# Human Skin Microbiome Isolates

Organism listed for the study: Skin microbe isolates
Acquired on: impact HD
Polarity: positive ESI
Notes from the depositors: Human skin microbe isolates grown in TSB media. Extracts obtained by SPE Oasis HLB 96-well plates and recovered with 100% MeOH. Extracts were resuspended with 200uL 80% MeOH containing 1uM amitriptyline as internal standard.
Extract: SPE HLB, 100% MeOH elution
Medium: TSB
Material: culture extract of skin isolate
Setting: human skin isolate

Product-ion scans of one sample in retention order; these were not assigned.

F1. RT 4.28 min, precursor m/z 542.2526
mass/charge	RelativeIntensity
70.025	0.091
130.973	0.053
148.984	0.048
266.107	0.048
280.127	0.071
425.710	0.050
477.727	0.056
503.726	0.050
506.254	0.055
518.252	0.046
518.745	0.067
520.238	0.140
520.740	0.079
528.255	0.083
533.244	0.082
533.743	0.206
534.252	0.110
542.254	1.000

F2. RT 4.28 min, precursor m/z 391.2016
mass/charge	RelativeIntensity
120.049	0.055
130.973	0.108
148.982	0.085
197.106	0.051
284.172	0.080
297.048	0.073
389.215	0.081
391.202	1.000

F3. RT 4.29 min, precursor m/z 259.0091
mass/charge	RelativeIntensity
91.020	0.046
96.995	0.039
98.942	0.110
112.958	0.101
116.952	0.043
130.972	1.000
148.985	0.710
166.953	0.105
166.997	0.303

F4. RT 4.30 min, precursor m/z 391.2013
mass/charge	RelativeIntensity
130.972	0.144
148.984	0.073
166.997	0.053
197.109	0.129
205.022	0.054
389.213	0.108
391.200	1.000

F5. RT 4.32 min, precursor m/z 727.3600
mass/charge	RelativeIntensity
70.026	0.054
116.039	0.089
130.973	0.183
148.987	0.080
150.980	0.070
176.014	0.057
183.125	0.356
211.124	0.419
229.136	0.082
307.068	0.107
326.196	0.197
327.199	0.057
374.153	1.000
375.157	0.216
402.147	0.366
403.151	0.077
499.204	0.089
622.025	0.185

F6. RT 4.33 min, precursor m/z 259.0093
mass/charge	RelativeIntensity
86.941	0.048
100.960	0.103
111.997	0.050
112.960	0.123
116.954	0.054
130.973	1.000
136.046	0.053
148.986	0.624
155.056	0.048
166.954	0.151
166.998	0.396
184.965	0.049
211.030	0.040
223.029	0.070
257.089	0.066

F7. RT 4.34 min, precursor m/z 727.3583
mass/charge	RelativeIntensity
116.038	0.058
130.971	0.064
148.985	0.076
183.126	0.351
184.129	0.055
211.124	0.446
212.129	0.080
229.137	0.080
247.057	0.048
307.068	0.148
326.196	0.196
327.196	0.065
374.153	1.000
375.155	0.236
402.150	0.340
403.155	0.092
499.207	0.050
622.028	0.172

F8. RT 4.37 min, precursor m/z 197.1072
mass/charge	RelativeIntensity
70.026	0.375
72.042	0.086
92.985	0.054
98.026	0.349
99.029	0.046
100.042	0.150
109.044	0.054
124.081	0.366
130.975	0.063
137.041	0.057
141.112	0.087
149.082	0.053
153.041	0.163
154.047	1.000
155.054	0.109
169.110	0.331
180.081	0.058
197.106	0.431

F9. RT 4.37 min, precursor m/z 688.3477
mass/charge	RelativeIntensity
70.026	0.043
116.039	0.107
183.126	0.703
184.129	0.078
211.124	0.605
212.127	0.123
229.136	0.087
250.045	0.078
268.058	0.302
269.059	0.070
326.196	0.227
335.139	1.000
336.143	0.308
363.135	0.664
364.139	0.139
460.192	0.148
461.196	0.033
573.280	0.043

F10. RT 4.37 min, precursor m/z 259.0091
mass/charge	RelativeIntensity
98.943	0.126
112.958	0.112
116.956	0.035
118.971	0.039
130.972	1.000
136.047	0.033
148.986	0.522
166.953	0.132
166.997	0.119
168.951	0.057
223.031	0.053
257.086	0.033

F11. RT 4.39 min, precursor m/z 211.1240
mass/charge	RelativeIntensity
70.027	0.593
72.006	0.099
86.061	0.307
92.986	0.094
98.025	1.000
111.995	0.099
114.060	0.393
122.993	0.083
138.099	0.756
140.114	0.074
153.038	0.193
154.048	0.756
155.054	0.097
155.128	0.136
167.128	0.088
183.126	0.444
197.108	0.098
211.123	0.781

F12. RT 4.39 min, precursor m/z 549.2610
mass/charge	RelativeIntensity
280.128	0.021
512.244	0.035
518.236	0.034
526.266	0.023
526.760	0.031
527.247	0.088
527.746	0.053
528.249	0.031
531.248	0.023
534.253	0.041
534.758	0.027
535.262	0.085
535.766	0.031
540.255	0.169
540.757	0.125
541.255	0.072
547.357	0.037
549.261	1.000

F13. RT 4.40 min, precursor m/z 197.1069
mass/charge	RelativeIntensity
70.026	0.272
72.042	0.183
92.986	0.109
98.027	0.507
100.042	0.267
106.976	0.040
122.055	0.040
124.081	0.261
125.042	0.072
126.049	0.077
127.057	0.042
137.076	0.038
141.109	0.200
153.040	0.198
154.047	1.000
155.052	0.065
169.109	0.295
197.107	0.322

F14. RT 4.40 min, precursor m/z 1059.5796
mass/charge	RelativeIntensity
212.218	0.091
227.086	0.082
278.099	0.089
279.082	0.082
314.121	0.105
782.462	0.071
1006.522	0.112
1007.519	0.090
1023.554	0.210
1024.546	0.202
1025.527	0.485
1026.529	0.228
1031.578	0.102
1041.570	0.264
1042.553	0.713
1043.556	0.303
1044.558	0.135
1059.576	1.000

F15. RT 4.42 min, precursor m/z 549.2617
mass/charge	RelativeIntensity
130.971	0.029
230.095	0.027
513.245	0.028
518.247	0.026
518.744	0.033
520.259	0.028
526.254	0.026
527.247	0.103
527.748	0.086
528.248	0.038
531.250	0.046
535.260	0.062
535.763	0.057
540.256	0.209
540.758	0.132
541.257	0.067
547.359	0.059
549.260	1.000

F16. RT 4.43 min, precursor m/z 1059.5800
mass/charge	RelativeIntensity
212.214	0.083
227.083	0.176
314.125	0.107
355.287	0.090
782.476	0.105
1006.521	0.137
1008.517	0.118
1023.561	0.161
1024.551	0.325
1025.536	0.545
1026.523	0.350
1027.535	0.145
1031.611	0.085
1041.572	0.325
1042.556	0.955
1043.560	0.635
1044.560	0.180
1059.573	1.000

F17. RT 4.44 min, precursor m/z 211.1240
mass/charge	RelativeIntensity
70.027	0.729
72.006	0.095
86.061	0.283
98.026	0.730
111.997	0.185
114.060	0.284
122.055	0.081
126.051	0.078
127.056	0.132
138.099	0.845
153.038	0.136
154.048	1.000
155.053	0.096
155.128	0.181
167.129	0.111
183.126	0.437
194.095	0.111
211.123	0.802

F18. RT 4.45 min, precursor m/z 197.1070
mass/charge	RelativeIntensity
70.026	0.269
72.041	0.137
98.026	0.358
99.031	0.060
100.042	0.092
111.995	0.071
124.082	0.415
124.991	0.056
127.057	0.035
137.043	0.085
141.112	0.104
153.038	0.116
154.048	1.000
159.069	0.034
169.109	0.377
180.078	0.075
195.088	0.061
197.107	0.377

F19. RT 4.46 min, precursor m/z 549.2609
mass/charge	RelativeIntensity
130.977	0.103
136.048	0.058
148.986	0.092
150.981	0.102
183.126	0.087
263.125	0.109
280.128	0.061
339.130	0.063
526.257	0.063
527.241	0.065
527.749	0.074
531.255	0.064
534.262	0.091
540.255	0.169
540.750	0.217
541.256	0.105
547.360	0.199
549.260	1.000

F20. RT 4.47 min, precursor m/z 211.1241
mass/charge	RelativeIntensity
70.026	0.524
72.005	0.100
86.060	0.230
98.026	0.790
111.995	0.083
114.060	0.367
122.994	0.101
126.053	0.076
130.974	0.115
138.100	0.780
153.039	0.158
154.047	1.000
155.130	0.212
167.127	0.090
183.126	0.554
194.094	0.079
197.108	0.081
211.125	0.967

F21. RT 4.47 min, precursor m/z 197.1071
mass/charge	RelativeIntensity
70.026	0.398
72.042	0.115
92.984	0.086
98.026	0.451
98.941	0.098
100.042	0.117
111.998	0.057
124.081	0.439
130.971	0.065
132.929	0.051
137.044	0.057
141.111	0.156
149.079	0.055
153.039	0.242
154.048	1.000
155.054	0.091
169.109	0.381
197.107	0.450

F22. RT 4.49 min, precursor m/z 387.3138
mass/charge	RelativeIntensity
70.026	0.299
83.048	0.027
97.042	0.062
97.067	0.025
113.040	0.063
115.055	1.000
116.040	0.417
117.043	0.032
133.069	0.077
141.038	0.051
158.056	0.060
333.279	0.052
351.289	0.063
352.276	0.080
353.278	0.025
369.304	0.030
370.286	0.057
387.313	0.025

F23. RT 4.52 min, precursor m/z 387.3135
mass/charge	RelativeIntensity
70.026	0.295
83.049	0.027
97.042	0.050
97.068	0.029
113.039	0.070
115.055	1.000
116.039	0.400
116.057	0.079
117.042	0.027
121.071	0.033
133.068	0.096
141.037	0.077
158.055	0.077
333.278	0.069
351.290	0.077
352.275	0.107
369.301	0.048
370.284	0.054

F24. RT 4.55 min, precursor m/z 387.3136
mass/charge	RelativeIntensity
70.026	0.312
88.039	0.049
98.027	0.042
113.038	0.067
115.055	1.000
116.039	0.406
130.973	0.093
133.071	0.075
141.039	0.070
148.984	0.085
158.055	0.081
159.054	0.043
167.000	0.052
176.982	0.048
333.279	0.066
351.292	0.046
352.281	0.096
370.285	0.081

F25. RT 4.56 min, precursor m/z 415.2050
mass/charge	RelativeIntensity
91.019	0.046
107.053	0.102
117.040	0.023
119.055	1.000
120.058	0.143
133.036	0.041
135.052	0.173
136.055	0.022

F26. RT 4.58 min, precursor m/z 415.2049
mass/charge	RelativeIntensity
91.019	0.053
107.054	0.097
117.039	0.033
119.055	1.000
120.059	0.127
133.037	0.042
135.052	0.132
136.055	0.028

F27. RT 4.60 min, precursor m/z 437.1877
mass/charge	RelativeIntensity
130.970	0.009
148.987	0.012
245.114	0.011
303.106	0.047
397.173	0.138
398.177	0.031
399.174	0.012
415.184	0.026
416.190	0.009
435.264	0.008
437.187	1.000

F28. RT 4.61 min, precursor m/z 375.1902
mass/charge	RelativeIntensity
130.972	0.146
148.985	0.106
154.992	0.053
166.996	0.046
179.028	0.080
195.063	0.061
211.059	0.137
212.062	0.028
287.093	0.026
302.120	0.056
319.125	0.145
320.127	0.034
343.162	0.623
344.164	0.203
358.186	0.920
359.191	0.212
360.190	0.058
375.190	1.000

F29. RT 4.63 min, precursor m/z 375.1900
mass/charge	RelativeIntensity
130.972	0.148
148.987	0.072
154.989	0.057
179.030	0.108
195.062	0.035
211.060	0.180
223.031	0.033
302.119	0.062
315.130	0.040
319.123	0.098
320.126	0.034
343.162	0.553
344.165	0.184
345.162	0.033
358.186	1.000
359.190	0.312
360.186	0.074
375.191	0.960

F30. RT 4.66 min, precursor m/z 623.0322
mass/charge	RelativeIntensity
269.922	0.048
289.930	0.079
291.925	0.048
331.942	0.132
351.950	0.112
353.946	0.049
373.957	0.048
393.962	0.251
413.970	0.158
415.966	0.147
455.981	0.235
457.977	0.066
475.988	0.224
477.985	0.404
540.004	1.000
541.005	0.101
558.015	0.340
623.032	0.889

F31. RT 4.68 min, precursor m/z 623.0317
mass/charge	RelativeIntensity
269.921	0.051
289.931	0.070
290.915	0.054
331.943	0.138
351.950	0.096
353.947	0.054
373.955	0.048
393.963	0.244
413.971	0.139
415.965	0.139
455.983	0.227
457.978	0.066
475.989	0.224
477.985	0.391
540.004	1.000
541.008	0.105
558.014	0.338
623.032	0.859

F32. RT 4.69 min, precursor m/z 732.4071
mass/charge	RelativeIntensity
102.022	0.212
115.055	0.364
130.970	0.103
136.048	0.268
148.984	0.103
198.101	0.103
226.101	0.475
231.079	0.092
249.143	0.105
254.231	0.219
356.271	0.163
377.008	0.136
384.268	0.212
540.772	0.088
622.030	0.241
644.011	1.000
645.016	0.151
732.411	0.127

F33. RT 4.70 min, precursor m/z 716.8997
mass/charge	RelativeIntensity
86.061	0.470
129.073	0.343
176.014	1.000
187.121	0.230
201.103	0.519
219.060	0.227
229.099	0.312
231.062	0.257
247.058	0.811
258.094	0.201
284.146	0.229
286.126	0.183
290.103	0.174
300.143	0.309
318.100	0.432
342.195	0.177
415.120	0.257
433.131	0.502

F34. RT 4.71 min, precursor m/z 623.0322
mass/charge	RelativeIntensity
269.921	0.053
289.930	0.083
329.947	0.051
331.941	0.134
333.938	0.047
351.950	0.085
353.945	0.055
393.963	0.244
413.970	0.148
415.965	0.147
455.982	0.216
457.979	0.060
475.989	0.239
477.985	0.402
540.004	1.000
541.006	0.089
558.014	0.317
623.032	0.927

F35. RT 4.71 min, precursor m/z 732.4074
mass/charge	RelativeIntensity
115.006	0.101
115.054	0.235
130.974	0.149
136.048	0.333
148.987	0.211
226.100	0.311
227.103	0.113
254.230	0.096
302.123	0.084
356.269	0.108
377.008	0.146
384.264	0.165
581.841	0.083
622.033	0.201
623.023	0.083
644.014	1.000
645.011	0.109
732.408	0.122

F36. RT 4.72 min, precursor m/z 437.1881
mass/charge	RelativeIntensity
110.040	0.042
120.050	0.031
130.970	0.041
148.985	0.027
229.139	0.029
299.244	0.056
303.107	0.111
304.105	0.063
435.272	0.033
437.188	1.000

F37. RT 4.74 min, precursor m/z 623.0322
mass/charge	RelativeIntensity
269.921	0.048
289.929	0.084
329.946	0.044
331.943	0.141
351.950	0.098
353.944	0.055
393.963	0.237
395.959	0.041
413.971	0.156
415.965	0.149
455.982	0.208
457.979	0.063
475.990	0.223
477.985	0.353
540.004	1.000
541.007	0.101
558.015	0.332
623.032	0.902

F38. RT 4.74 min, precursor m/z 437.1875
mass/charge	RelativeIntensity
130.972	0.082
205.013	0.029
299.245	0.038
303.109	0.107
437.188	1.000

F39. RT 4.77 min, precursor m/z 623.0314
mass/charge	RelativeIntensity
269.922	0.046
289.929	0.068
291.924	0.045
329.947	0.045
331.943	0.117
351.950	0.082
373.954	0.046
393.962	0.218
413.970	0.132
415.965	0.145
455.982	0.194
457.977	0.070
475.989	0.204
477.985	0.357
540.003	1.000
541.006	0.085
558.015	0.322
623.031	0.815

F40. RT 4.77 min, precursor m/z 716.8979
mass/charge	RelativeIntensity
86.061	0.389
129.072	0.370
173.106	0.130
176.014	0.728
199.159	0.132
201.103	0.266
219.060	0.246
226.099	0.133
229.097	0.198
231.059	0.247
247.057	1.000
258.091	0.138
284.146	0.133
286.125	0.167
302.102	0.152
318.097	0.293
369.136	0.146
433.133	0.420

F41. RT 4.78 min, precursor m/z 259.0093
mass/charge	RelativeIntensity
98.942	0.064
100.960	0.035
112.960	0.067
130.972	1.000
131.978	0.035
148.987	0.314
166.953	0.071
166.997	0.177
184.967	0.086
223.029	0.070

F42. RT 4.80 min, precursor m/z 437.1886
mass/charge	RelativeIntensity
86.062	0.053
130.973	0.158
148.984	0.078
185.046	0.084
212.067	0.098
280.131	0.271
281.136	0.060
303.113	0.080
357.137	0.053
437.186	1.000

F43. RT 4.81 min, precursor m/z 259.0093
mass/charge	RelativeIntensity
98.942	0.041
100.958	0.060
112.959	0.131
130.973	1.000
148.986	0.627
166.954	0.123
166.998	0.149
184.967	0.082
197.111	0.046
223.028	0.075

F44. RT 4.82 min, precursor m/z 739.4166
mass/charge	RelativeIntensity
102.022	0.091
115.006	0.108
115.055	0.262
136.047	0.219
155.057	0.054
198.101	0.095
226.101	0.202
268.248	0.089
297.148	0.058
370.284	0.083
398.286	0.102
399.288	0.056
541.266	0.056
579.277	0.059
644.012	1.000
645.014	0.283
646.014	0.077
739.408	0.076

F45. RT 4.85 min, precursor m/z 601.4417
mass/charge	RelativeIntensity
70.026	0.170
115.056	1.000
116.039	0.178
116.057	0.095
133.069	0.121
141.039	0.065
159.050	0.090
219.192	0.061
237.203	0.140
306.261	0.060
333.279	0.227
348.222	0.051
351.290	0.374
352.278	0.304
353.278	0.142
369.302	0.356
370.303	0.069
601.442	0.432

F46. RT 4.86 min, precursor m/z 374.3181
mass/charge	RelativeIntensity
112.959	0.022
130.973	0.169
148.985	0.069
167.001	0.021
176.984	0.020
223.026	0.038
255.216	1.000
256.220	0.188
374.318	0.052

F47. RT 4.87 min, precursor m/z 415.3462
mass/charge	RelativeIntensity
70.027	0.300
97.042	0.063
113.040	0.055
114.022	0.030
115.055	1.000
116.039	0.441
116.059	0.079
117.044	0.032
119.055	0.105
133.069	0.120
141.039	0.061
158.056	0.067
361.313	0.070
379.326	0.088
380.308	0.109
381.306	0.052
397.334	0.040
398.318	0.068

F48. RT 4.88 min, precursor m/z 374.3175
mass/charge	RelativeIntensity
95.050	0.020
112.959	0.066
130.974	0.120
148.984	0.109
166.997	0.038
223.031	0.086
246.969	0.020
255.215	1.000
256.219	0.117
257.221	0.020
333.156	0.032

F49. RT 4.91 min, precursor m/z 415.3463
mass/charge	RelativeIntensity
70.026	0.225
97.042	0.104
112.044	0.064
115.055	1.000
116.040	0.541
119.054	0.201
130.971	0.100
133.036	0.208
141.039	0.115
158.056	0.085
159.052	0.061
265.233	0.066
361.308	0.119
379.321	0.128
380.310	0.146
398.329	0.116
413.344	0.125
415.346	0.091

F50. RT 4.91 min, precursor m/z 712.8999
mass/charge	RelativeIntensity
86.060	0.427
129.073	0.142
176.013	0.535
199.159	0.136
201.102	0.455
219.061	0.174
229.100	0.235
231.061	0.588
247.058	1.000
258.093	0.161
275.193	0.131
284.144	0.177
286.125	0.218
302.103	0.153
318.102	0.254
415.120	0.142
417.137	0.468
433.131	0.416

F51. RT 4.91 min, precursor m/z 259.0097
mass/charge	RelativeIntensity
98.941	0.156
100.958	0.058
112.958	0.033
130.972	1.000
131.975	0.042
148.986	0.407
166.998	0.173
184.965	0.032
197.106	0.064
223.030	0.037

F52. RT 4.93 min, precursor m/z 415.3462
mass/charge	RelativeIntensity
70.026	0.228
97.039	0.053
115.056	1.000
116.041	0.360
119.056	0.081
130.973	0.177
133.037	0.146
133.068	0.070
148.984	0.057
158.057	0.051
223.029	0.099
361.311	0.074
379.320	0.093
380.310	0.083
381.319	0.050
397.341	0.096
398.315	0.069
413.343	0.054

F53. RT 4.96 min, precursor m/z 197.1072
mass/charge	RelativeIntensity
70.026	0.404
72.043	0.152
91.020	0.058
98.026	0.531
98.942	0.056
100.043	0.076
124.082	0.579
130.971	0.058
137.043	0.058
141.110	0.163
148.989	0.098
153.040	0.103
154.047	1.000
155.050	0.123
169.109	0.494
170.111	0.055
195.092	0.077
197.108	0.424

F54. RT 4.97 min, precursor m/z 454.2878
mass/charge	RelativeIntensity
110.039	0.082
130.973	0.228
140.044	0.052
141.999	0.052
148.986	0.146
166.953	0.138
167.000	0.062
184.967	0.105
223.031	0.169
282.266	0.120
283.268	0.054
313.261	1.000
314.266	0.438
315.269	0.115

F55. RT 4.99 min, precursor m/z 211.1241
mass/charge	RelativeIntensity
70.026	0.712
72.006	0.149
83.978	0.087
86.060	0.432
98.027	0.727
101.992	0.069
114.060	0.356
127.055	0.083
130.972	0.078
137.040	0.080
138.100	0.583
153.039	0.163
154.047	0.830
155.127	0.184
165.112	0.072
169.107	0.076
183.126	0.454
211.123	1.000

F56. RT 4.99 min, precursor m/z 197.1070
mass/charge	RelativeIntensity
70.026	0.283
72.042	0.055
98.026	0.474
100.042	0.091
111.996	0.093
124.082	0.457
126.048	0.070
130.968	0.051
135.065	0.090
141.111	0.085
148.987	0.054
153.040	0.091
154.048	1.000
155.051	0.057
169.110	0.307
180.077	0.070
195.089	0.062
197.105	0.409

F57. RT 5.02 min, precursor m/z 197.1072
mass/charge	RelativeIntensity
70.026	0.531
72.043	0.188
98.026	0.701
111.995	0.103
124.082	0.384
126.048	0.084
127.058	0.062
130.973	0.082
137.043	0.092
141.111	0.187
150.942	0.051
153.038	0.120
154.049	1.000
155.053	0.116
169.109	0.382
180.080	0.096
195.100	0.061
197.108	0.290

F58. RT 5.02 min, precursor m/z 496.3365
mass/charge	RelativeIntensity
86.061	0.114
104.074	0.193
124.971	0.059
130.972	0.090
150.980	0.033
184.051	1.000
185.054	0.094
258.090	0.033
313.257	0.026
321.084	0.026
407.173	0.039
419.169	0.028
475.203	0.049
476.203	0.056
496.340	0.087

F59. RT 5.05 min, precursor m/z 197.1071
mass/charge	RelativeIntensity
70.026	0.376
72.042	0.233
98.026	0.612
100.042	0.108
111.994	0.079
124.082	0.470
126.049	0.075
130.974	0.076
135.063	0.051
137.045	0.048
141.110	0.230
152.082	0.059
153.039	0.246
153.077	0.071
154.047	1.000
169.110	0.485
180.076	0.095
197.107	0.354

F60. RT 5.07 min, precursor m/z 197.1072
mass/charge	RelativeIntensity
70.026	0.324
72.038	0.039
98.026	0.418
100.042	0.151
124.082	0.345
125.085	0.045
126.049	0.063
130.972	0.062
135.064	0.048
139.056	0.035
141.112	0.113
153.040	0.123
154.047	1.000
155.050	0.074
169.108	0.179
180.079	0.064
197.107	0.353

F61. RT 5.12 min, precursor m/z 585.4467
mass/charge	RelativeIntensity
70.026	0.075
115.055	1.000
116.040	0.178
133.067	0.082
141.037	0.069
159.051	0.115
283.249	0.121
333.278	0.155
334.283	0.069
351.291	0.490
352.278	0.351
353.279	0.099
369.303	0.346
370.300	0.086
504.295	0.113
558.012	0.076
567.427	0.094
585.447	0.516

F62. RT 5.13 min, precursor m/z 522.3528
mass/charge	RelativeIntensity
86.062	0.040
104.075	0.155
124.971	0.061
130.973	0.034
148.987	0.027
184.050	1.000
185.055	0.080
339.277	0.040
504.347	0.035
522.351	0.108

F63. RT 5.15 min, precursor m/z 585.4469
mass/charge	RelativeIntensity
70.027	0.061
115.055	1.000
116.040	0.194
116.058	0.079
133.069	0.118
159.049	0.058
283.248	0.162
333.278	0.083
351.291	0.319
352.278	0.293
353.277	0.072
369.302	0.222
370.304	0.087
504.294	0.142
558.016	0.057
567.438	0.060
583.274	0.055
585.446	0.335

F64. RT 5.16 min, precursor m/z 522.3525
mass/charge	RelativeIntensity
86.060	0.069
104.074	0.314
105.076	0.022
124.969	0.097
130.974	0.058
184.050	1.000
185.054	0.082
225.029	0.024
258.099	0.034
339.279	0.052
504.341	0.078
505.354	0.028
522.351	0.116

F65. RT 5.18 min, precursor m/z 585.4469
mass/charge	RelativeIntensity
70.026	0.165
115.056	1.000
116.039	0.208
116.057	0.118
133.070	0.123
159.051	0.069
237.204	0.116
333.279	0.103
334.277	0.060
351.290	0.459
352.274	0.445
353.282	0.156
369.302	0.337
370.300	0.153
558.016	0.228
567.440	0.123
568.438	0.080
585.447	0.393

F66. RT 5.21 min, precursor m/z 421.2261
mass/charge	RelativeIntensity
98.942	0.149
112.960	0.248
116.955	0.100
130.971	1.000
146.955	0.577
148.986	0.891
166.997	0.194
203.023	0.210
221.037	0.250
321.134	0.723
322.136	0.142
331.942	0.116
393.966	0.140
395.955	0.104
413.974	0.097
415.969	0.109
419.176	0.738
421.227	0.982

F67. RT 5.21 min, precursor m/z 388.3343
mass/charge	RelativeIntensity
112.958	0.041
114.024	0.048
114.060	0.125
115.004	0.044
130.973	0.123
132.073	0.821
133.076	0.097
148.986	0.056
197.107	0.042
283.251	1.000
284.253	0.169
285.254	0.068
388.330	0.169

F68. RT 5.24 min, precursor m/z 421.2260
mass/charge	RelativeIntensity
58.918	0.095
98.942	0.142
112.959	0.237
130.973	1.000
146.955	0.403
148.986	0.537
166.997	0.453
203.019	0.157
221.036	0.254
287.935	0.097
311.931	0.164
321.132	0.721
322.132	0.118
415.971	0.161
419.177	0.456
421.225	0.947

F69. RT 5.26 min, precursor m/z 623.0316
mass/charge	RelativeIntensity
269.921	0.056
289.928	0.070
291.925	0.048
331.943	0.137
351.951	0.104
353.947	0.049
393.963	0.237
395.958	0.047
413.970	0.165
415.965	0.153
455.982	0.218
457.978	0.068
475.989	0.262
477.985	0.378
540.004	1.000
541.005	0.096
558.014	0.349
623.031	0.871

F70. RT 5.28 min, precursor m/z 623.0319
mass/charge	RelativeIntensity
289.930	0.065
290.912	0.048
331.943	0.133
333.939	0.050
351.950	0.105
353.945	0.049
393.963	0.226
413.970	0.163
415.966	0.148
455.981	0.210
457.979	0.066
475.988	0.226
477.985	0.373
478.985	0.049
540.004	1.000
541.004	0.086
558.014	0.326
623.032	0.789

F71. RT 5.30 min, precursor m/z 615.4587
mass/charge	RelativeIntensity
115.056	1.000
116.038	0.317
159.053	0.182
237.203	0.198
289.929	0.138
297.266	0.238
333.277	0.336
351.291	0.699
351.951	0.166
352.277	0.643
369.302	0.342
370.310	0.224
413.970	0.166
455.987	0.189
477.983	0.272
540.004	0.550
558.014	0.224
615.460	0.765

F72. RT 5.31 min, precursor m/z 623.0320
mass/charge	RelativeIntensity
287.934	0.047
289.929	0.077
331.942	0.118
333.938	0.054
351.951	0.085
353.946	0.055
393.963	0.225
395.960	0.045
413.971	0.135
415.967	0.119
455.982	0.194
457.978	0.068
475.989	0.236
477.984	0.379
540.004	1.000
541.006	0.094
558.016	0.312
623.031	0.884

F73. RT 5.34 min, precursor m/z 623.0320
mass/charge	RelativeIntensity
269.922	0.046
289.929	0.070
290.913	0.042
331.943	0.119
351.949	0.084
353.945	0.043
373.955	0.047
393.962	0.227
413.970	0.149
415.966	0.141
455.982	0.181
457.977	0.061
475.989	0.238
477.984	0.390
540.005	1.000
541.007	0.078
558.015	0.310
623.031	0.855

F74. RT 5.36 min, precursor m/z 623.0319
mass/charge	RelativeIntensity
269.922	0.060
289.930	0.080
290.915	0.050
291.926	0.052
331.943	0.129
351.949	0.085
373.957	0.051
393.963	0.270
413.971	0.136
415.967	0.130
455.982	0.198
457.979	0.066
475.989	0.222
477.985	0.394
540.004	1.000
541.007	0.076
558.015	0.295
623.032	0.816
